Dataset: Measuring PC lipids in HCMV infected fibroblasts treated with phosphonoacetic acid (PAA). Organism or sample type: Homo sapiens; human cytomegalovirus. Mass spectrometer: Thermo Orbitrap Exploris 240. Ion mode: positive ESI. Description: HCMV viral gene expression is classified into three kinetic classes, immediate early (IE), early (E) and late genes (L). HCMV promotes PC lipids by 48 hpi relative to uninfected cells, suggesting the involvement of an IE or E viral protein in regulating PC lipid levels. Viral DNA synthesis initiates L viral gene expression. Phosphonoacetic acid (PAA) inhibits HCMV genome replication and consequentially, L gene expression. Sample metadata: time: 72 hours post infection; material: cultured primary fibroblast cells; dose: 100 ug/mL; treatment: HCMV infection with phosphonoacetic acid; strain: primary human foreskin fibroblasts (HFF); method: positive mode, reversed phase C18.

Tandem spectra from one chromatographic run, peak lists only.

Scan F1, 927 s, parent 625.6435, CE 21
88.1121 -> I=100
625.6379 -> I=60
513.2591 -> I=26
239.0941 -> I=15
222.0870 -> I=15
299.2509 -> I=14
302.1138 -> I=13
452.0733 -> I=12
102.9288 -> I=12

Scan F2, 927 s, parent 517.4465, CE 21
312.9204 -> I=100
193.8763 -> I=80
83.9830 -> I=78
309.1730 -> I=76
66.9906 -> I=75
180.1271 -> I=73

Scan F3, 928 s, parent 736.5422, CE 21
736.5428 -> I=100
607.3879 -> I=13
551.3259 -> I=10
663.4539 -> I=10
495.2655 -> I=4
269.2792 -> I=3
584.1403 -> I=3

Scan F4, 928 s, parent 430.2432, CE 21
158.9639 -> I=100
430.2419 -> I=49
60.0809 -> I=12
64.9774 -> I=7
418.0507 -> I=5
283.7457 -> I=4

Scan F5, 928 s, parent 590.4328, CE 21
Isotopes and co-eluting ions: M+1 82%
102.1276 -> I=100
590.4318 -> I=27
85.0499 -> I=16
297.7237 -> I=14
440.2438 -> I=13
292.8185 -> I=12
347.6575 -> I=12
276.2833 -> I=12
311.8843 -> I=11

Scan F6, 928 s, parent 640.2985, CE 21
102.1277 -> I=100
211.0434 -> I=15
552.2147 -> I=14
540.1472 -> I=12

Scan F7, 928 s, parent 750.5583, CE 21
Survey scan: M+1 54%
88.1122 -> I=100
156.9443 -> I=31
89.1155 -> I=30
177.1376 -> I=27
262.9958 -> I=27

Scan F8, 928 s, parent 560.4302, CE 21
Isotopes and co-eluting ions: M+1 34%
170.1542 -> I=100
158.9641 -> I=96
400.8975 -> I=49
491.9021 -> I=48
204.0253 -> I=46
84.9932 -> I=46
149.1657 -> I=45
125.1558 -> I=43
68.0255 -> I=41
274.8452 -> I=41
129.8732 -> I=40
147.8197 -> I=40

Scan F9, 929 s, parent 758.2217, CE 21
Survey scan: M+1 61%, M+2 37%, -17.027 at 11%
758.2217 -> I=100
299.0618 -> I=28
429.0879 -> I=16
355.0702 -> I=15
359.0293 -> I=15
281.0518 -> I=13
415.0368 -> I=13
503.1080 -> I=9
149.0449 -> I=9
341.0182 -> I=6
221.0837 -> I=5
239.0950 -> I=5
225.0431 -> I=5
332.0262 -> I=3

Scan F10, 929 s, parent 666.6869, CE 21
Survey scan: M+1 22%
102.1277 -> I=100
666.6841 -> I=21
565.5646 -> I=15
146.9965 -> I=6
327.3359 -> I=6

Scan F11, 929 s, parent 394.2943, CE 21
209.1174 -> I=100
150.0270 -> I=67
151.0278 -> I=44
149.0236 -> I=36
253.2595 -> I=31
108.0800 -> I=30
151.9080 -> I=30
166.9372 -> I=30
79.0747 -> I=29
50.9644 -> I=28
195.1232 -> I=27
293.8358 -> I=27
84.0565 -> I=25

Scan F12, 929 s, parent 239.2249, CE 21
102.1277 -> I=100
89.0598 -> I=8
117.0930 -> I=6

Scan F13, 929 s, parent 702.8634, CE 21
430.9136 -> I=100
158.9642 -> I=98
185.0118 -> I=74
133.0866 -> I=74
160.1273 -> I=69
136.0531 -> I=68
136.9233 -> I=65
96.0155 -> I=63
75.9787 -> I=63
131.1661 -> I=63
431.3286 -> I=62
227.1010 -> I=61
246.7907 -> I=59
173.8015 -> I=59

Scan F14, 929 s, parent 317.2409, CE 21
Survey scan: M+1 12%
102.1277 -> I=100
172.0430 -> I=9
193.0376 -> I=8
97.0237 -> I=8

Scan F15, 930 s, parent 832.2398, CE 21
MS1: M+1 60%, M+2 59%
832.2383 -> I=100
355.0699 -> I=72
299.0624 -> I=20
429.0891 -> I=15
221.0838 -> I=14
281.0520 -> I=14
359.0291 -> I=9
563.4771 -> I=8
181.8384 -> I=8
405.6671 -> I=8
115.0553 -> I=7
356.0710 -> I=6
161.0450 -> I=6

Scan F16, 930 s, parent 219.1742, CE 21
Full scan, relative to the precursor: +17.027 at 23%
219.1744 -> I=100
70.0249 -> I=2
138.9619 -> I=2
177.0925 -> I=2
141.1487 -> I=2
171.8805 -> I=2

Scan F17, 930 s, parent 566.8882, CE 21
328.3405 -> I=100
158.9640 -> I=89
283.2826 -> I=69
311.3141 -> I=66
310.3103 -> I=60
299.3058 -> I=50
430.9144 -> I=50
327.3359 -> I=47
310.3307 -> I=44
300.3080 -> I=43
309.3266 -> I=39
282.2802 -> I=39
64.9774 -> I=33
282.2985 -> I=31

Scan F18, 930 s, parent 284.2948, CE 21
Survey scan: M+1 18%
284.2944 -> I=100
88.0757 -> I=1

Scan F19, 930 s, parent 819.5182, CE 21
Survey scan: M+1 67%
156.1743 -> I=100
381.4442 -> I=69
484.0077 -> I=61
456.0529 -> I=60
294.9208 -> I=60
162.9013 -> I=56
130.8975 -> I=56
201.8250 -> I=53

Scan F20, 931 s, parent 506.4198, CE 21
116.1069 -> I=100
102.1277 -> I=67
88.1127 -> I=67
379.4651 -> I=62
77.9910 -> I=57
167.9437 -> I=57
60.0468 -> I=56
312.2671 -> I=56
124.0593 -> I=54

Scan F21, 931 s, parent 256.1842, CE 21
256.1840 -> I=100
194.0092 -> I=5
125.1070 -> I=1
88.0756 -> I=1

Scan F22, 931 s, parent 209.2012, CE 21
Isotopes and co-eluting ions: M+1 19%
209.2010 -> I=100
149.0233 -> I=4
167.0339 -> I=1

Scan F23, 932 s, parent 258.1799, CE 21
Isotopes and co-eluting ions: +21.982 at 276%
258.1788 -> I=100
196.0049 -> I=10
64.9545 -> I=4
127.9933 -> I=3
80.0263 -> I=3

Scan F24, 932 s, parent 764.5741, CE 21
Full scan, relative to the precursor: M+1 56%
102.1277 -> I=100
764.5741 -> I=38

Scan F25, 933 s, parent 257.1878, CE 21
257.1876 -> I=100
195.0129 -> I=2
196.0054 -> I=2
76.9374 -> I=1

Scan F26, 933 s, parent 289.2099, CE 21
88.1121 -> I=100
77.6114 -> I=12
82.6475 -> I=11
156.3713 -> I=11
233.9372 -> I=10
103.6814 -> I=9
239.2968 -> I=9
79.2150 -> I=9

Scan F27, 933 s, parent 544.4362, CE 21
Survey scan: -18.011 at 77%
158.9641 -> I=100
227.0833 -> I=69
264.8467 -> I=47
168.0890 -> I=45
471.6916 -> I=40

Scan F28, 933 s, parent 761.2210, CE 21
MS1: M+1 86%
761.2192 -> I=100
184.0732 -> I=45
158.9639 -> I=10
438.7543 -> I=9
617.5804 -> I=9
292.2339 -> I=9
276.8134 -> I=9
93.1028 -> I=9
557.6397 -> I=8
102.1329 -> I=8

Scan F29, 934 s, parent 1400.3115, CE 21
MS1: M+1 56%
1400.3138 -> I=100
149.1329 -> I=9
495.9337 -> I=9
578.0065 -> I=8
695.3458 -> I=8
399.1118 -> I=7
202.0659 -> I=7

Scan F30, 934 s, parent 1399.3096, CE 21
1399.3162 -> I=100
1377.4097 -> I=16
371.8445 -> I=12
873.3617 -> I=11
948.1579 -> I=11
1049.0330 -> I=10
170.1059 -> I=10
376.7632 -> I=10
446.3294 -> I=10
429.9842 -> I=10
418.4310 -> I=9
277.7649 -> I=9

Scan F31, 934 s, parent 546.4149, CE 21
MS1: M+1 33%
156.1380 -> I=100
457.0234 -> I=41
524.6605 -> I=39
184.9080 -> I=37

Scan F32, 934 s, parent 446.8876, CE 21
174.9377 -> I=100
149.0235 -> I=99
78.0649 -> I=45
249.1326 -> I=43

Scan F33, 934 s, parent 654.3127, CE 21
88.1121 -> I=100
306.8094 -> I=30
105.1419 -> I=26
490.5936 -> I=25
283.0015 -> I=23

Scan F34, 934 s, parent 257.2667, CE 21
257.2669 -> I=100
195.0126 -> I=3
194.0095 -> I=2
196.0053 -> I=1
186.1811 -> I=1
235.0851 -> I=1
62.9245 -> I=1
52.0696 -> I=1
64.9772 -> I=1

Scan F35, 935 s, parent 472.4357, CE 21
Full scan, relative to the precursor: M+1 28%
102.1278 -> I=100
80.9632 -> I=36
60.0184 -> I=31
103.0374 -> I=31

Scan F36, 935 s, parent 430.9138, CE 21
158.9639 -> I=100
430.9167 -> I=15
64.9774 -> I=13
60.0808 -> I=7

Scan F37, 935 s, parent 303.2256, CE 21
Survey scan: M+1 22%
102.1277 -> I=100
88.1121 -> I=8
69.0100 -> I=8
120.0038 -> I=7

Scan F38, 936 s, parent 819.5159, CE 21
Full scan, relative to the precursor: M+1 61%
156.1746 -> I=100
805.7050 -> I=91
156.1373 -> I=89
726.6644 -> I=88
611.3632 -> I=82
101.9169 -> I=81
691.2459 -> I=79
680.7298 -> I=77
650.9313 -> I=77
166.0710 -> I=75
120.8490 -> I=69

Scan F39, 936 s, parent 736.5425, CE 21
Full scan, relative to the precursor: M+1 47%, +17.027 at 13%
736.5425 -> I=100
607.3915 -> I=18
551.3277 -> I=14
663.4534 -> I=11
238.1882 -> I=3
79.0369 -> I=3
111.9207 -> I=3
112.9705 -> I=3
615.3600 -> I=3
710.2102 -> I=3
366.9085 -> I=3
258.9082 -> I=3
273.9576 -> I=3

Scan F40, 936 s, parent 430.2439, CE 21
158.9641 -> I=100
430.2433 -> I=70
64.9775 -> I=18
60.0809 -> I=18
311.2937 -> I=6
213.1185 -> I=6
232.1242 -> I=6
154.8163 -> I=6
346.1498 -> I=5

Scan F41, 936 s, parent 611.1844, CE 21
611.1845 -> I=100
356.0707 -> I=49
74.0965 -> I=28
355.0698 -> I=28
537.5368 -> I=27
299.3070 -> I=18
196.9138 -> I=16
228.8804 -> I=16
413.7338 -> I=15
463.2706 -> I=14
233.7307 -> I=13

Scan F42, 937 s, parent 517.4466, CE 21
60.2384 -> I=100
431.3513 -> I=90
61.8682 -> I=86
71.7106 -> I=81
96.9187 -> I=76

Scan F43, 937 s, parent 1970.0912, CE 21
912.3858 -> I=100
524.6885 -> I=97
293.9791 -> I=86
232.7645 -> I=84
1183.6426 -> I=83
236.4160 -> I=80
271.4973 -> I=77

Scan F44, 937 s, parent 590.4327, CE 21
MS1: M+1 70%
102.1277 -> I=100
590.4304 -> I=17
380.1677 -> I=13
201.7894 -> I=12
191.9806 -> I=12

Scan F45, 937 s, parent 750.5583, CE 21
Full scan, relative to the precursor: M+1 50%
88.1120 -> I=100
750.5582 -> I=59

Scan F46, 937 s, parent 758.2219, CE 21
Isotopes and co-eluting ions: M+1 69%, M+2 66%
758.2215 -> I=100
299.0619 -> I=34
281.0511 -> I=17
359.0286 -> I=13
415.0352 -> I=13
429.0876 -> I=12
355.0706 -> I=10
503.1078 -> I=10
221.0848 -> I=8
225.0425 -> I=8
149.0449 -> I=8
341.0184 -> I=6
239.0946 -> I=5
190.8338 -> I=3

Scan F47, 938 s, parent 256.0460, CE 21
256.0460 -> I=100
194.0093 -> I=66
88.0756 -> I=11
125.1073 -> I=9

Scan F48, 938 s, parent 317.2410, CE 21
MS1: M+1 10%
102.1277 -> I=100
202.0897 -> I=13
233.9414 -> I=8
66.9945 -> I=8
107.1213 -> I=8
250.7236 -> I=8
67.9362 -> I=8

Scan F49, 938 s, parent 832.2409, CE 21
832.2408 -> I=100
355.0699 -> I=49
299.0619 -> I=20
221.0848 -> I=17
415.0374 -> I=9
239.0954 -> I=8
429.0890 -> I=7
149.0448 -> I=7
382.1386 -> I=7
281.0513 -> I=7
92.0619 -> I=6
605.9028 -> I=6
140.9806 -> I=6
396.9183 -> I=6

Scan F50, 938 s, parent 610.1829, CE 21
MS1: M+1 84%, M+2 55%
610.1833 -> I=100
355.0701 -> I=84
537.5351 -> I=15
221.0833 -> I=14
486.2522 -> I=12
285.3437 -> I=11
606.6592 -> I=11
350.4044 -> I=11
606.7692 -> I=10
588.8965 -> I=10
144.1550 -> I=10

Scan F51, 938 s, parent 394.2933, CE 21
209.1179 -> I=100
394.2970 -> I=49
150.0269 -> I=44
151.0276 -> I=42
145.1226 -> I=42
284.2482 -> I=40
83.9741 -> I=40
106.0322 -> I=36
120.0322 -> I=35

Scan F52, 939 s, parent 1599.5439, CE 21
736.7285 -> I=100
1188.4264 -> I=90
167.4516 -> I=89
904.1152 -> I=89
381.9091 -> I=88
325.8926 -> I=87
377.5732 -> I=87
220.7485 -> I=86
469.4313 -> I=84
254.1551 -> I=83
303.6581 -> I=81
221.1821 -> I=79

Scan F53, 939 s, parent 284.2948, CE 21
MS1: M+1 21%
284.2946 -> I=100
284.0558 -> I=1

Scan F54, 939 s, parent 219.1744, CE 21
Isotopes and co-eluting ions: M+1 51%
219.1742 -> I=100
70.0788 -> I=3
177.0908 -> I=2
102.0067 -> I=2
182.7846 -> I=2
83.0855 -> I=2

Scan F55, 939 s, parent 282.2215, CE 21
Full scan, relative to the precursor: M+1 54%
282.2219 -> I=100
176.9500 -> I=5
57.9931 -> I=5
134.8231 -> I=4

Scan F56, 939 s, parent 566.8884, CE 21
158.9641 -> I=100
311.3137 -> I=79
282.2798 -> I=77
328.3400 -> I=74
310.3106 -> I=66
283.2827 -> I=57
300.3097 -> I=54
309.3261 -> I=36
299.3060 -> I=34
430.9135 -> I=34
538.7329 -> I=29
215.1841 -> I=28
191.9349 -> I=27
96.0120 -> I=26

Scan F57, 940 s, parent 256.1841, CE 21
256.1840 -> I=100
194.0093 -> I=5
125.1072 -> I=1

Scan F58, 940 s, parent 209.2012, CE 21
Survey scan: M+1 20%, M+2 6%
209.2011 -> I=100
149.0234 -> I=4
167.0342 -> I=1

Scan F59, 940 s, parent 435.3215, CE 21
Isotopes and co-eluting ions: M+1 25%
435.3250 -> I=100
239.7907 -> I=28
195.7979 -> I=28
299.0035 -> I=27
246.8061 -> I=27
230.0842 -> I=25
316.3289 -> I=24
224.1945 -> I=24

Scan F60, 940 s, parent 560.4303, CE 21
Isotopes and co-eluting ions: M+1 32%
158.9643 -> I=100
109.8507 -> I=50
153.8020 -> I=49
170.1540 -> I=48
157.0644 -> I=48
509.8661 -> I=46
518.4492 -> I=44
123.0489 -> I=43
145.0159 -> I=42
155.1509 -> I=42
